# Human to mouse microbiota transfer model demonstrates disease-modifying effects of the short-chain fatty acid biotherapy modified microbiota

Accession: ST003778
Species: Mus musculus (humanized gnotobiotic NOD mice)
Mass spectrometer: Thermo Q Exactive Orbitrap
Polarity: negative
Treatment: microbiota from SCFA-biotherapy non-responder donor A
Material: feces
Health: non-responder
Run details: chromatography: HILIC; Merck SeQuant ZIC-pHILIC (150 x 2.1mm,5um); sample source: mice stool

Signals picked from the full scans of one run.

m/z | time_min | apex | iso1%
346.1618 | 11.91 | 4.5e5 | -
211.0612 | 11.91 | 3.3e5 | -
368.0982 | 11.91 | 3.1e5 | -
384.1299 | 11.91 | 2.9e5 | -
135.0451 | 11.91 | 2.9e5 | -
207.0875 | 11.91 | 2.8e5 | -
188.0395 | 11.91 | 2.6e5 | -
158.0369 | 11.93 | 4.1e5 | -
181.0339 | 11.93 | 3.2e5 | -
396.1290 | 11.93 | 2.8e5 | -
399.1508 | 11.93 | 2.8e5 | -
359.0750 | 11.93 | 2.6e5 | -
317.0812 | 11.94 | 2.5e6 | -
374.0700 | 11.94 | 4.0e5 | -
236.0552 | 11.94 | 3.6e5 | -
251.0561 | 11.94 | 3.4e5 | -
216.0510 | 11.94 | 3.2e5 | -
375.1408 | 11.94 | 2.6e5 | -
286.1885 | 11.96 | 2.1e6 | -
425.1676 | 11.96 | 9.7e5 | 21
234.0381 | 11.96 | 7.9e5 | -
176.0351 | 11.96 | 6.8e5 | -
505.1665 | 11.96 | 6.4e5 | -
577.1878 | 11.96 | 3.7e5 | -
146.0822 | 11.96 | 3.0e5 | -
340.1029 | 11.96 | 2.7e5 | -
209.0664 | 11.97 | 1.5e6 | -
293.0881 | 11.97 | 1.1e6 | -
387.1088 | 11.97 | 7.7e5 | -
237.0615 | 11.97 | 7.7e5 | -
187.0610 | 11.99 | 9.2e5 | -
271.0936 | 11.99 | 7.9e5 | -
250.0390 | 11.99 | 7.1e5 | -
178.0509 | 11.99 | 6.0e5 | -
581.1826 | 11.99 | 4.5e5 | -
339.0634 | 11.99 | 3.4e5 | -
341.0544 | 11.99 | 3.0e5 | -
144.0301 | 11.99 | 2.6e5 | -
173.0818 | 12.00 | 2.2e6 | 11
238.0580 | 12.00 | 6.8e5 | -
386.2404 | 12.00 | 6.2e5 | -
252.0488 | 12.00 | 4.6e5 | -
297.1455 | 12.00 | 3.2e5 | -
119.0500 | 12.00 | 3.1e5 | -
242.1031 | 12.00 | 2.9e5 | -
137.0717 | 12.00 | 2.9e5 | -
345.1098 | 12.00 | 2.8e5 | -
283.0391 | 12.02 | 2.1e6 | -
243.0256 | 12.02 | 5.6e5 | -
232.0285 | 12.02 | 5.6e5 | -
279.0886 | 12.02 | 3.4e5 | -
256.1190 | 12.02 | 3.0e5 | -
113.0355 | 12.03 | 4.1e5 | -
393.1025 | 12.03 | 3.0e5 | -
289.1052 | 12.05 | 5.0e5 | -
223.0434 | 12.05 | 3.2e5 | -
305.0210 | 12.05 | 2.8e5 | -
302.0884 | 12.06 | 7.8e5 | -
259.1857 | 12.06 | 4.8e5 | -
436.1457 | 12.06 | 2.9e5 | -
119.0348 | 12.08 | 1.0e6 | -
185.0568 | 12.08 | 7.6e5 | -
108.0454 | 12.08 | 5.0e5 | -
138.0560 | 12.08 | 4.4e5 | -
225.0494 | 12.08 | 3.4e5 | -
207.0393 | 12.08 | 3.1e5 | -
302.1232 | 12.08 | 2.9e5 | -
132.0302 | 12.08 | 2.7e5 | -
243.1237 | 12.09 | 8.4e5 | -
364.1246 | 12.09 | 5.4e5 | -
162.0308 | 12.09 | 4.7e5 | -
140.0353 | 12.09 | 4.0e5 | -
150.0556 | 12.09 | 3.9e5 | -
160.0402 | 12.09 | 3.6e5 | -
440.1402 | 12.09 | 3.5e5 | -
205.0541 | 12.09 | 3.2e5 | -
237.0879 | 12.09 | 2.8e5 | -
204.0295 | 12.11 | 1.4e6 | -
274.1050 | 12.11 | 4.0e5 | -
258.1822 | 12.12 | 2.2e6 | -
244.0461 | 12.12 | 1.9e6 | -
211.0281 | 12.12 | 1.4e6 | -
345.2139 | 12.12 | 5.3e5 | -
239.1034 | 12.12 | 4.9e5 | -
161.0091 | 12.12 | 3.3e5 | -
298.1050 | 12.12 | 3.0e5 | -
326.0876 | 12.12 | 3.0e5 | -
122.0247 | 12.12 | 2.8e5 | -
316.1157 | 12.15 | 1.1e6 | -
277.1166 | 12.15 | 7.5e5 | -
202.0829 | 12.15 | 4.0e5 | -
231.0874 | 12.17 | 1.5e6 | -
256.1385 | 12.17 | 8.8e5 | -
240.0990 | 12.17 | 5.9e5 | -
299.0990 | 12.18 | 4.1e5 | -
269.1257 | 12.18 | 4.0e5 | -
473.1495 | 12.18 | 4.0e5 | -
233.0282 | 12.18 | 3.0e5 | -
316.0659 | 12.20 | 1.5e6 | -
171.0275 | 12.20 | 1.0e6 | -
337.0953 | 12.20 | 5.3e5 | -
198.0770 | 12.20 | 4.6e5 | -
218.9944 | 12.20 | 3.8e5 | -
515.1987 | 12.20 | 3.5e5 | -
268.0131 | 12.20 | 3.2e5 | -
353.1467 | 12.20 | 3.0e5 | -
125.0356 | 12.20 | 2.6e5 | -
347.0958 | 12.21 | 7.0e5 | -
222.0982 | 12.21 | 5.0e5 | -
149.0560 | 12.21 | 4.2e5 | -
358.1500 | 12.21 | 3.6e5 | -
285.1458 | 12.21 | 2.8e5 | -
201.0872 | 12.21 | 2.7e5 | -
128.0716 | 12.23 | 1.5e6 | -
153.0390 | 12.23 | 1.2e6 | -
149.0330 | 12.23 | 6.9e5 | -
395.1193 | 12.23 | 3.6e5 | -
415.2301 | 12.23 | 3.5e5 | -
385.0236 | 12.23 | 3.3e5 | -
371.1563 | 12.23 | 2.8e5 | -
130.0508 | 12.23 | 2.6e5 | -
389.0569 | 12.24 | 1.2e6 | -
199.0083 | 12.24 | 7.5e5 | -
387.2236 | 12.24 | 6.1e5 | -
383.0248 | 12.24 | 5.1e5 | -
244.0939 | 12.24 | 5.0e5 | -
302.0455 | 12.24 | 4.2e5 | -
149.0617 | 12.24 | 3.9e5 | -
409.0418 | 12.26 | 1.9e6 | -
276.1086 | 12.26 | 1.2e6 | -
381.0281 | 12.26 | 7.5e5 | -
372.0254 | 12.26 | 3.6e5 | -
414.1631 | 12.26 | 3.0e5 | -
203.0925 | 12.28 | 1.1e6 | -
179.0350 | 12.28 | 1.0e6 | -
333.1456 | 12.28 | 9.4e5 | 28
145.0617 | 12.28 | 6.1e5 | -
338.0484 | 12.28 | 3.6e5 | -
149.0293 | 12.28 | 3.3e5 | -
248.0591 | 12.28 | 2.6e5 | -
389.1669 | 12.29 | 3.8e5 | -
206.0669 | 12.29 | 2.6e5 | -
372.2246 | 12.31 | 7.0e5 | -
181.0176 | 12.31 | 6.5e5 | -
431.0235 | 12.31 | 4.2e5 | -
408.1507 | 12.31 | 3.4e5 | -
396.1296 | 12.31 | 3.0e5 | -
315.1199 | 12.32 | 5.3e5 | -
373.2084 | 12.32 | 4.4e5 | -
362.1282 | 12.32 | 3.3e5 | -
268.0943 | 12.32 | 3.1e5 | -
298.0919 | 12.32 | 3.1e5 | -
115.0399 | 12.32 | 2.6e5 | -
258.0614 | 12.34 | 7.4e5 | -
117.0750 | 12.34 | 6.3e5 | -
216.0597 | 12.34 | 4.8e5 | -
87.0086 | 12.34 | 3.5e5 | -
458.1525 | 12.34 | 3.0e5 | -
239.1148 | 12.35 | 1.1e6 | -
180.0595 | 12.35 | 6.3e5 | -
290.0542 | 12.35 | 5.9e5 | -
334.0521 | 12.35 | 4.3e5 | -
132.0666 | 12.35 | 2.8e5 | -
210.0772 | 12.37 | 7.9e5 | -
387.1402 | 12.37 | 5.8e5 | -
396.0518 | 12.37 | 3.2e5 | -
106.0226 | 12.37 | 2.8e5 | -
240.0875 | 12.38 | 8.8e5 | -
272.1246 | 12.38 | 8.7e5 | -
204.0512 | 12.38 | 7.7e5 | -
114.0195 | 12.38 | 5.6e5 | -
321.1015 | 12.38 | 3.6e5 | -
134.0472 | 12.38 | 3.5e5 | -
398.1309 | 12.38 | 3.4e5 | -
168.0663 | 12.38 | 2.7e5 | -
207.0874 | 12.38 | 2.6e5 | -
160.0614 | 12.40 | 2.1e6 | -
312.0700 | 12.40 | 1.9e6 | -
428.1417 | 12.40 | 4.0e5 | -
122.0854 | 12.41 | 1.2e6 | -
209.0125 | 12.41 | 6.7e5 | -
290.1222 | 12.41 | 6.3e5 | -
273.1456 | 12.41 | 4.4e5 | -
205.0828 | 12.43 | 5.8e5 | -
282.0598 | 12.43 | 5.7e5 | -
150.0171 | 12.43 | 5.0e5 | -
417.1294 | 12.43 | 4.9e5 | -
583.1973 | 12.43 | 4.2e5 | -
290.1154 | 12.43 | 4.0e5 | -
188.0928 | 12.43 | 2.8e5 | -
290.0450 | 12.43 | 2.8e5 | -
430.1337 | 12.43 | 2.7e5 | -
278.0880 | 12.44 | 1.7e6 | -
187.1087 | 12.44 | 9.5e5 | -
256.1190 | 12.44 | 4.8e5 | -
309.0612 | 12.44 | 4.7e5 | -
238.1083 | 12.44 | 3.5e5 | -
312.1080 | 12.44 | 3.4e5 | -
614.1920 | 12.44 | 3.2e5 | -
283.0678 | 12.44 | 3.1e5 | -
